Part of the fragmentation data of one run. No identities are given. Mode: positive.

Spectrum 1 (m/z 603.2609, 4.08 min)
-----
100.0099|2
132.0725|2
159.1147|1
160.9918|1
177.0929|1
179.1120|1
251.1170|1
259.1761|1
261.0497|1
261.1103|33
262.1039|5
287.1306|1
333.1668|1
337.1084|1
363.1543|2
363.2228|1
364.9555|2
365.0328|1
365.0707|7
365.1361|100
365.2029|2
366.1399|18
367.0231|1
367.1479|4
367.1846|2
425.1805|1
425.2434|1
445.2096|2
-----

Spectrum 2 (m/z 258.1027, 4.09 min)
-----
99.0680|15
105.0339|38
115.0094|17
117.0867|30
119.0943|20
127.0756|21
141.0925|15
160.9899|26
163.0766|90
164.0820|93
178.9822|19
180.0028|18
181.1120|15
189.1116|21
190.8706|15
197.0087|25
198.0059|14
198.0903|17
209.0697|18
215.0260|81
237.0668|13
239.1278|45
240.1259|100
241.1398|39
247.0879|16
255.0548|15
255.7161|13
258.1038|77
-----

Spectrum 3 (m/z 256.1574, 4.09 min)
-----
104.9726|3
105.0338|21
106.0373|3
111.0397|2
117.0931|31
124.0418|3
137.1250|4
159.1207|3
160.8427|3
160.9853|3
163.0390|5
163.0770|100
163.1874|2
164.0777|13
165.1449|3
173.0537|3
179.0098|5
197.0177|3
207.0522|2
209.1497|2
215.0141|9
225.0609|3
237.1472|3
237.2265|2
239.0781|4
239.1281|56
240.1312|13
256.1588|3
-----

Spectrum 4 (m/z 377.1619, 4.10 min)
-----
95.0535|20
109.0977|22
110.1052|14
125.0932|15
143.1072|15
149.0540|17
155.0719|14
159.0874|21
163.0223|15
175.1001|17
179.0803|17
197.0146|37
210.1162|14
213.1592|17
217.0285|20
217.1457|16
240.1342|20
258.0684|35
258.0968|100
259.1058|17
267.0653|17
277.0762|41
289.1118|16
295.0847|45
359.2387|17
361.2455|17
375.1461|22
375.1891|43
-----

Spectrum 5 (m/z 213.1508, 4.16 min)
-----
92.0574|22
93.0660|14
95.0640|34
105.0326|15
106.0347|20
111.0719|19
123.1145|33
133.1063|27
149.1397|36
150.0656|25
150.1447|23
167.1409|22
176.1636|22
177.1140|21
178.1376|17
195.0797|22
195.1091|11
195.1385|100
213.1500|69
-----

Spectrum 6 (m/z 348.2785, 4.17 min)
-----
87.0281|23
95.0876|48
123.1237|22
149.0504|28
151.0998|25
161.1356|22
162.0000|23
167.1387|24
173.1250|83
174.1202|21
175.0946|30
180.9955|32
189.1257|28
190.0401|26
191.1035|26
195.1427|29
198.1234|37
211.1237|34
213.1227|22
213.1513|50
214.1421|34
251.1487|22
251.1757|23
278.2083|22
293.2190|100
295.2285|48
310.2139|28
314.1498|24
-----

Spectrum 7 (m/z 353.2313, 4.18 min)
-----
121.1259|2
143.0767|2
151.0310|3
151.0633|3
173.1060|3
185.0996|5
191.0527|6
191.1050|4
218.1614|2
226.1167|2
233.0068|2
249.8188|4
251.0233|3
276.1385|4
301.1789|4
307.1770|4
308.1574|3
319.1598|3
327.0849|3
335.2235|7
336.1786|2
349.1092|3
351.1672|6
351.2094|13
353.2297|100
-----

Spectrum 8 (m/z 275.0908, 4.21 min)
-----
169.0895|6
240.0069|4
259.1421|5
273.0866|11
275.0932|100
-----

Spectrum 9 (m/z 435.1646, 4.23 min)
-----
123.0412|1
133.0985|1
161.1114|1
161.1264|1
175.1079|3
183.1029|2
227.1274|2
235.1386|8
236.0824|1
236.1357|1
245.1378|2
253.0823|1
262.0925|1
275.1165|2
279.1650|1
314.0833|1
317.0674|2
317.1231|4
335.1722|1
356.1721|1
377.1610|7
377.2083|1
402.2580|1
433.0803|1
433.1570|1
433.2188|4
433.2585|4
435.1658|100
-----

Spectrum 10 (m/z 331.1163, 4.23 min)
-----
99.0687|4
105.0339|5
125.0915|4
127.1539|3
148.9958|2
149.0110|2
149.0588|23
150.0504|3
153.0898|3
163.0806|2
169.1262|3
175.0517|3
175.1171|3
195.1712|2
225.0820|2
235.1359|2
262.1120|3
265.2260|2
269.2003|3
276.2036|2
293.2112|4
295.1924|3
311.1914|2
312.2176|2
315.1122|6
315.1560|2
329.2129|2
331.1189|100
-----

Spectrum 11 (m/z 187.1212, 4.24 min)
-----
123.0633|17
142.1217|11
163.1084|23
169.0981|18
187.1248|100
-----

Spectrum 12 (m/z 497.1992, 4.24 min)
-----
127.0741|5
131.1267|7
137.0666|5
138.1018|5
157.0995|6
175.1135|8
183.0979|5
184.1061|6
211.1403|8
223.0605|5
259.0926|29
261.1111|100
262.1177|13
262.1446|5
274.0695|5
291.1985|6
313.0682|6
317.2153|5
337.1082|7
365.1480|5
377.0805|5
377.1468|9
429.2994|5
437.1924|13
438.1670|5
442.1780|5
495.1924|6
497.2013|80
-----

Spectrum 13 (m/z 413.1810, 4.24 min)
-----
95.0473|64
98.1110|45
117.0553|40
149.0603|91
171.1008|50
173.0644|68
183.1364|69
203.0940|62
209.1113|48
226.1054|46
227.1313|100
235.1313|39
251.1377|35
257.1418|50
259.1363|40
261.1065|72
277.1569|46
287.1905|34
295.1562|91
307.1944|47
315.1939|40
319.1344|35
350.0840|45
359.2693|50
377.2752|40
395.1813|40
411.2047|37
411.2297|36
-----

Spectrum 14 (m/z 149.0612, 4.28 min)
-----
105.0314|11
149.0617|100
-----

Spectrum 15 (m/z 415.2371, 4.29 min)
-----
107.0891|21
139.0783|29
141.0717|25
153.0232|17
160.0417|17
171.0892|23
175.1187|45
189.0967|21
189.1325|22
197.1185|29
211.1115|17
235.1385|20
239.0182|20
243.0413|19
245.1256|18
260.8658|19
261.1116|46
279.1727|19
295.1233|28
295.1976|25
335.1724|20
353.2149|17
361.2353|26
379.2058|22
397.2249|30
398.2307|18
413.2661|29
415.2332|100
-----

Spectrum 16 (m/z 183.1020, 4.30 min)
-----
85.0636|100
90.9412|66
119.0842|56
124.0856|56
137.1372|54
139.0791|53
159.9478|66
159.9627|78
165.0725|67
177.9791|51
-----

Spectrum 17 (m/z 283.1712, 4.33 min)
-----
95.0688|6
97.0804|5
106.8884|4
107.0497|100
108.0517|9
133.0529|5
133.0714|5
141.0883|8
143.0782|4
147.0790|5
149.0842|6
149.1254|4
153.1142|5
165.0485|5
165.1312|5
189.1252|30
190.0156|4
195.1748|3
199.1631|4
199.2132|7
211.0525|4
213.1768|5
214.0974|5
225.0581|4
225.1167|5
265.1799|7
265.2571|5
266.2580|3
-----

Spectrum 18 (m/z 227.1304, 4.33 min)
-----
97.0609|6
123.0494|15
126.0781|17
133.1094|18
139.1150|16
152.1197|24
173.1098|31
192.1614|15
209.1473|28
211.1074|18
211.1346|17
223.0818|22
227.1286|100
-----

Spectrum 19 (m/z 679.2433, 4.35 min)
-----
177.0965|2
220.1130|2
243.0678|2
273.1642|2
289.0267|3
321.1888|2
333.2103|2
336.2164|2
336.9995|2
337.0359|4
337.1036|54
337.1643|4
338.1024|9
339.1121|4
351.1958|3
361.1482|3
364.0984|2
365.1368|100
365.2371|2
366.0366|2
366.1429|27
367.1526|4
367.2154|4
439.2525|2
518.2216|2
548.3224|2
597.8954|2
637.2651|2
-----

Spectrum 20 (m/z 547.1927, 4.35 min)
-----
144.1145|4
151.9781|3
180.1007|3
230.9919|4
233.0744|13
237.1628|2
245.1511|3
261.1099|4
267.1537|2
275.1592|3
309.1356|3
309.1817|3
309.2055|3
311.2242|2
321.9404|3
323.1849|3
327.1108|4
337.0333|2
337.1017|100
338.1132|19
365.1594|2
375.1679|3
392.1618|2
491.3691|3
528.3107|3
545.1692|2
545.2293|4
545.2974|3
-----

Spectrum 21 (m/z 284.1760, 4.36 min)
-----
95.0914|22
97.0891|17
107.0477|100
108.0465|14
123.1146|11
125.0930|7
167.1384|7
171.1441|10
189.1344|16
195.1755|21
199.1786|18
205.1124|21
209.1683|15
228.1660|15
233.0762|15
241.2211|16
247.1761|11
247.2439|26
249.1552|10
265.1144|24
265.2413|18
267.0398|10
267.1944|11
278.1196|12
-----

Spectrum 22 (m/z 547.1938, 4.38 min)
-----
123.1191|3
158.1165|3
185.0515|3
211.1398|3
213.1207|3
233.0782|12
235.1248|3
272.1198|3
283.0257|3
307.1365|3
309.1835|5
311.2154|3
335.1759|5
337.1041|100
338.0546|3
338.1141|21
339.0244|4
339.0867|4
347.2130|3
371.2105|3
373.1888|3
409.2018|3
427.2573|3
435.2865|3
487.1401|3
544.3101|3
545.2910|4
545.3213|5
-----

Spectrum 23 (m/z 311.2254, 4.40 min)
-----
107.0588|20
112.0528|17
125.0762|18
141.0943|24
153.0836|25
155.1426|17
170.1301|36
177.1253|20
189.1051|17
197.1228|20
203.1214|20
209.1027|21
209.1269|21
211.1219|19
234.1602|33
247.2060|18
251.0957|17
274.1841|21
275.1907|31
276.2148|18
277.2170|50
292.2444|22
293.2155|51
294.2027|21
295.1960|30
309.1555|35
309.2051|45
311.2217|100
-----

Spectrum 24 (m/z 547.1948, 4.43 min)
-----
127.1066|3
143.1087|3
157.0528|4
189.1155|7
197.0982|3
229.9253|4
232.1451|3
233.0802|18
251.1970|3
255.2045|3
261.1166|3
265.1447|4
283.1010|4
288.0577|3
321.1462|4
337.1058|100
338.1093|26
339.1640|3
365.1848|4
380.0019|4
391.1809|3
407.1474|3
475.1432|4
513.2643|3
513.2855|3
531.2842|3
545.3495|5
545.3907|4
-----

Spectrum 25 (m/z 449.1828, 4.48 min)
-----
107.9703|4
137.0522|3
165.0634|3
199.0508|3
203.1002|3
219.1332|4
227.1303|3
231.1072|4
241.1380|4
245.1238|7
249.1041|3
259.1430|4
259.1677|5
260.9883|3
261.1018|3
265.1151|4
284.1043|4
295.0915|3
333.0915|4
396.2900|3
405.2409|3
412.2168|3
413.2196|3
429.2545|3
430.2510|3
447.2331|11
447.3076|4
449.1788|100
-----

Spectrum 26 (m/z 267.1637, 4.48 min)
-----
109.0902|40
165.9031|81
171.1458|94
210.1207|91
231.1096|47
231.1346|100
249.1473|54
251.1497|53
-----

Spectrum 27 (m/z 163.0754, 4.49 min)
-----
105.0313|36
163.0778|100
-----

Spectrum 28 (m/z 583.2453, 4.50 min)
-----
123.0832|9
143.0877|8
159.1208|6
183.1112|7
197.0158|6
201.1244|8
234.1239|6
245.1202|6
248.9880|5
249.1263|7
267.1668|9
281.0999|8
284.1050|7
337.0595|7
337.0970|11
337.1358|5
343.1564|9
349.1598|7
463.1949|26
475.1181|6
485.1937|6
523.2053|21
524.2212|10
529.2601|7
580.3647|6
581.2495|8
581.3769|11
583.2377|100
-----

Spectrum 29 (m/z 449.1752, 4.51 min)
-----
99.0865|37
117.0893|44
134.0875|27
136.9951|27
160.0611|26
203.1281|32
218.1472|25
223.0839|27
227.1351|33
229.0696|34
241.1421|36
247.0784|32
251.0870|28
259.1514|26
265.1398|27
273.0779|30
291.1315|27
333.1013|100
335.1093|26
347.1760|29
348.1672|33
407.0690|29
412.2419|39
415.1822|27
446.2256|34
447.2294|47
447.2708|45
447.3139|27
-----

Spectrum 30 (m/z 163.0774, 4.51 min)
-----
105.0209|36
163.0738|100
-----

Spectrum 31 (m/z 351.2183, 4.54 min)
-----
149.0641|9
164.8771|9
181.2145|4
184.0756|10
189.0014|8
205.0595|6
209.0531|11
217.0648|8
229.9186|4
233.0833|3
239.1185|3
239.1798|10
241.1065|7
267.0932|8
267.2411|6
271.2675|9
272.1653|10
291.1673|9
295.0779|7
305.1030|7
317.1818|3
332.2149|7
333.1637|8
333.1982|9
349.1652|6
349.2066|21
351.2191|100
-----

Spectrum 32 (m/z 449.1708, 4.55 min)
-----
89.0584|28
107.0714|13
109.1065|12
121.0995|11
127.1116|13
149.0252|57
149.0620|100
150.0244|12
166.0638|13
171.1062|14
179.1032|11
189.0856|12
193.0907|48
194.0930|45
211.0868|18
227.1123|20
237.0764|47
241.1410|20
256.1613|11
259.1525|21
341.1056|17
411.2303|14
429.1928|13
429.2514|53
430.2569|14
447.1987|31
447.2392|19
447.2685|30
-----

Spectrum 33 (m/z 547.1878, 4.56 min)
-----
107.0772|4
135.0562|4
158.9505|4
175.1162|4
194.0990|5
232.0912|5
233.0720|15
246.9180|4
251.1058|4
261.0998|4
265.1267|4
278.1088|6
279.1277|5
309.1479|5
335.1657|6
337.1076|100
337.1797|5
338.1146|16
339.0800|4
355.1923|5
392.1049|5
435.0897|5
491.2739|4
511.2861|4
513.2205|4
528.2263|5
545.2748|5
545.3121|7
-----

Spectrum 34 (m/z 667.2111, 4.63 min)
-----
169.0720|7
194.1362|7
211.0717|6
235.0922|14
238.1542|6
250.1236|6
287.0855|6
335.1801|7
337.0999|72
338.0962|12
350.1900|6
351.1162|8
353.0424|10
353.0971|100
353.2361|9
354.1035|12
365.1356|6
389.0168|6
411.1942|6
412.0674|6
437.2350|6
453.1107|7
488.2035|9
520.3387|7
550.3027|7
564.1646|7
630.3565|8
665.3665|6
-----

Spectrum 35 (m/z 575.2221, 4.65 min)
-----
97.0846|5
163.0760|4
166.9647|4
167.0918|5
227.2201|5
233.0735|8
244.0956|5
261.1104|33
262.1070|9
313.0935|4
317.1401|5
335.1822|6
337.0429|6
337.1044|100
338.0770|10
338.1084|22
350.2018|4
353.0982|5
365.1375|39
366.0646|4
366.1163|7
366.1467|11
383.2449|5
433.2452|6
439.1792|4
556.3218|6
571.2542|5
573.2657|8
-----

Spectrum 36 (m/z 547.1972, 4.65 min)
-----
107.0886|4
165.0915|3
181.0989|7
184.9521|3
205.0583|4
227.0921|3
233.0484|3
233.0776|15
234.0866|3
241.1272|3
248.9939|4
275.2090|3
276.2131|3
303.2119|3
307.1964|5
323.1233|4
335.1781|8
335.2048|5
335.2540|3
337.0151|6
337.1054|100
338.1069|22
339.1122|4
350.2154|3
507.0320|3
544.2959|3
545.2874|5
545.3478|4
-----

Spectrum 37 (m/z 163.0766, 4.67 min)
-----
105.0358|36
163.0765|100
-----

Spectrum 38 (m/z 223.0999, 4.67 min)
-----
127.0789|15
141.9316|15
149.0232|40
176.9203|7
176.9758|9
177.0551|100
183.0804|8
206.1313|12
223.0985|18
-----

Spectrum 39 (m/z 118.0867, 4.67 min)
-----
75.4585|5
118.0831|100
-----

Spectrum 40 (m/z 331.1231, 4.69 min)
-----
88.8713|4
97.0953|4
105.0302|4
121.0117|5
121.0328|11
123.0596|5
123.0824|4
149.0113|5
149.0595|100
150.0649|10
153.0947|4
157.1282|4
164.9791|3
165.0020|11
165.0571|82
169.0500|5
171.1022|7
189.0404|4
189.1101|8
191.1279|4
205.0761|4
231.1290|4
276.1928|4
279.2323|5
296.2330|4
313.1906|7
315.2020|5
316.2190|5
-----

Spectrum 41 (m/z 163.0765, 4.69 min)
-----
105.0294|38
163.0752|100
-----

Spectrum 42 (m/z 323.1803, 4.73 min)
-----
123.0464|19
147.0799|13
188.7709|10
193.0954|10
221.1563|13
259.0244|15
261.0679|8
271.1595|13
275.1665|12
304.9308|11
305.1621|8
305.3740|4
307.1880|19
321.1334|13
321.2138|23
323.1758|100
-----

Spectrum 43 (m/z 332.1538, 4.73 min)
-----
105.0286|3
149.0598|100
150.0366|4
150.0592|10
155.0947|2
165.0547|12
177.1220|6
183.0006|4
197.1252|8
217.1615|4
223.1718|4
251.2307|4
255.2028|7
277.2110|4
279.2080|3
279.2323|7
283.1688|4
293.2161|6
295.2227|5
296.2027|5
299.0129|5
299.2293|4
310.0847|8
313.2009|7
315.1226|4
315.1971|4
319.1187|3
324.2404|3
-----

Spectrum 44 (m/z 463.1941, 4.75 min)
-----
123.0418|5
139.1157|4
169.0843|4
179.1038|5
189.1093|5
195.0422|4
222.0868|3
228.1498|3
233.0827|5
249.1116|4
251.1209|6
253.1333|3
254.1414|4
255.0974|5
255.1641|3
261.1035|4
262.1039|4
299.0847|3
305.1430|5
342.0869|3
347.1003|16
347.1731|3
413.9459|4
456.2809|3
457.1858|3
461.1822|6
461.2548|9
463.1954|100
-----

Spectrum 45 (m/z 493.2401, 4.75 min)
-----
125.1006|16
157.1065|23
161.0975|15
163.1179|18
171.0685|19
187.0878|21
209.1525|18
217.0994|26
233.0593|15
242.0794|16
249.0906|22
255.1694|18
259.0865|15
261.1025|17
269.1165|24
270.2110|17
275.0716|19
285.1513|17
337.0758|28
337.1034|40
391.2213|18
457.2010|18
457.2474|18
471.1180|26
475.3937|17
491.2281|29
491.2858|47
493.2463|100
-----

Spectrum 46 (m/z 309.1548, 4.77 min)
-----
91.0563|15
101.0555|21
105.0311|18
109.0972|17
117.0706|13
127.1112|19
137.0634|19
147.0331|17
161.0615|24
165.0645|15
167.1075|16
173.1343|15
176.0485|16
179.0521|17
187.0663|15
197.0518|16
209.0968|14
209.1229|13
229.0475|16
236.0836|12
247.1593|14
251.0661|14
275.2107|16
289.1691|12
291.1061|11
291.2077|15
293.2192|15
309.1542|100
-----

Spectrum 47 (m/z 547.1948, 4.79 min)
-----
135.0763|7
181.1115|4
199.1042|5
215.1344|4
221.1294|6
233.0785|16
261.1147|12
262.1071|5
293.1346|5
301.1933|4
303.1406|4
312.1373|5
337.1017|100
337.2059|6
338.1104|32
350.2100|4
373.1971|4
384.1349|5
391.0914|4
394.1442|6
462.9843|6
509.3813|5
527.2975|5
527.3307|6
529.2885|5
538.5998|6
544.2974|7
545.3904|4
-----

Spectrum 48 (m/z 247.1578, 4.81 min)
-----
89.0222|100
99.0096|15
115.0665|13
124.0951|12
135.0357|17
145.0840|34
150.0920|14
173.0834|51
173.1920|4
173.2160|9
174.0916|12
175.0869|11
191.0705|9
191.0908|18
222.9906|11
229.0728|22
243.0665|9
-----

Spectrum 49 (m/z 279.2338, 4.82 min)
-----
95.0692|16
97.1032|20
107.0903|15
113.1004|49
136.0537|15
137.0941|38
146.8904|6
149.1327|17
159.1196|22
163.1139|23
163.1522|13
174.1175|16
175.1117|15
209.1525|11
223.1637|16
234.1461|8
235.1978|11
251.2333|12
259.1857|12
261.2314|15
263.1606|13
263.2464|14
277.1842|12
279.2372|100
-----

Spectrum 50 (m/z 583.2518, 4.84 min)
-----
123.0469|5
169.1565|6
187.1312|5
193.1349|6
221.1327|5
267.1591|7
269.1351|6
269.1575|8
279.1149|6
337.0506|14
337.1019|100
337.2418|5
338.1076|23
339.1003|7
339.1258|9
339.2628|6
355.1359|5
360.2492|5
365.2215|5
366.1361|8
465.1711|5
467.1938|6
548.2045|7
580.3645|7
581.1999|6
581.2477|8
581.3290|5
581.3653|7
-----

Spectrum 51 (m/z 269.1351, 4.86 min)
-----
105.0708|32
143.1077|51
164.0854|63
169.1238|48
193.2039|71
211.1317|35
219.0573|45
222.0657|48
227.0617|46
247.0801|17
249.0789|60
251.2057|85
253.2146|44
263.2402|43
267.1569|100
-----

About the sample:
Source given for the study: environmental samples
MS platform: maXis
Setting: temperate forest facility
Treatment: cadaver decomposition
Material: soil swab near human cadaver
Method: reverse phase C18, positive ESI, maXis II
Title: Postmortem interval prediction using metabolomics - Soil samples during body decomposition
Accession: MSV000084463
